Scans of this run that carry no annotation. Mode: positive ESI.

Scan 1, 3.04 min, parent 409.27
    306.242(10)
    341.062(9)
    347.312(9)
    349.344(14)
    350.279(16)
    351.357(23)
    364.390(10)
    365.345(17)
    376.273(28)
    377.232(100)
    378.250(9)
    390.119(14)
    391.212(31)
    392.201(16)

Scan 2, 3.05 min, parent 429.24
    227.109(27)
    228.069(29)
    268.199(50)
    301.206(42)
    317.177(53)
    339.272(29)
    369.246(31)
    370.277(27)
    371.165(46)
    396.318(63)
    397.237(100)
    410.343(44)
    411.231(34)
    412.210(35)

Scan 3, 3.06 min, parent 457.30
    315.231(24)
    380.690(53)
    381.314(32)
    397.360(24)
    398.198(31)
    399.084(36)
    412.287(41)
    413.206(35)
    424.258(100)
    425.317(79)
    426.382(21)
    438.332(27)
    439.318(49)
    440.323(24)

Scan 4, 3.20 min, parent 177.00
    60.045(4)
    95.132(7)
    98.091(7)
    107.025(3)
    107.976(9)
    117.035(5)
    118.961(5)
    121.121(11)
    131.115(5)
    133.027(12)
    134.011(19)
    144.116(9)
    145.149(5)
    148.958(100)

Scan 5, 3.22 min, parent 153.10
    77.030(12)
    108.893(100)
    135.079(7)
    136.129(3)

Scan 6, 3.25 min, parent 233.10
    85.063(66)
    150.986(36)
    155.109(34)
    156.980(67)
    164.954(61)
    173.137(63)
    174.959(44)
    188.096(45)
    188.846(73)
    190.077(65)
    200.113(30)
    201.104(62)
    215.035(91)
    217.224(100)

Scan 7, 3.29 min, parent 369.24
    169.072(23)
    183.107(74)
    209.130(20)
    223.115(37)
    227.132(31)
    239.038(100)
    241.210(26)
    257.050(73)
    301.289(24)
    336.171(21)
    337.239(88)
    350.146(76)
    351.203(62)
    352.193(21)

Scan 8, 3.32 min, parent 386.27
    272.975(100)
    274.096(13)
    283.241(5)
    287.107(43)
    288.220(7)
    294.341(6)
    297.299(16)
    324.311(70)
    325.331(11)
    327.083(5)
    353.261(21)
    355.320(12)
    367.220(7)
    368.386(7)

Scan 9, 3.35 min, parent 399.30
    199.126(2)
    250.060(14)
    267.146(3)
    285.161(2)
    286.200(2)
    287.176(3)
    298.164(5)
    301.180(4)
    309.270(100)
    315.161(2)
    366.292(4)
    367.292(10)
    380.330(4)
    381.325(5)

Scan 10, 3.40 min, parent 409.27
    306.219(5)
    347.219(9)
    348.288(5)
    349.189(7)
    351.251(10)
    364.276(10)
    365.265(15)
    366.187(5)
    376.265(21)
    377.280(100)
    378.351(7)
    390.346(11)
    391.319(28)
    392.220(10)

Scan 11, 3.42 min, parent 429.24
    227.148(20)
    228.145(19)
    267.130(26)
    268.193(22)
    301.231(23)
    317.208(24)
    352.798(100)
    369.204(31)
    370.200(22)
    371.112(44)
    384.874(21)
    396.259(43)
    397.176(59)
    411.387(36)

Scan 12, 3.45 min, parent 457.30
    315.273(19)
    345.264(18)
    371.300(19)
    380.954(79)
    397.300(22)
    398.248(23)
    399.066(36)
    412.195(42)
    413.128(41)
    424.382(100)
    425.324(71)
    426.319(17)
    438.303(30)
    439.334(46)

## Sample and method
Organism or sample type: Mus musculus
Instrument: LTQ FT
Sample: material: spinal cord tissue section
Title: mouse embryo tissue section nanoDESI data dependent collection
Repository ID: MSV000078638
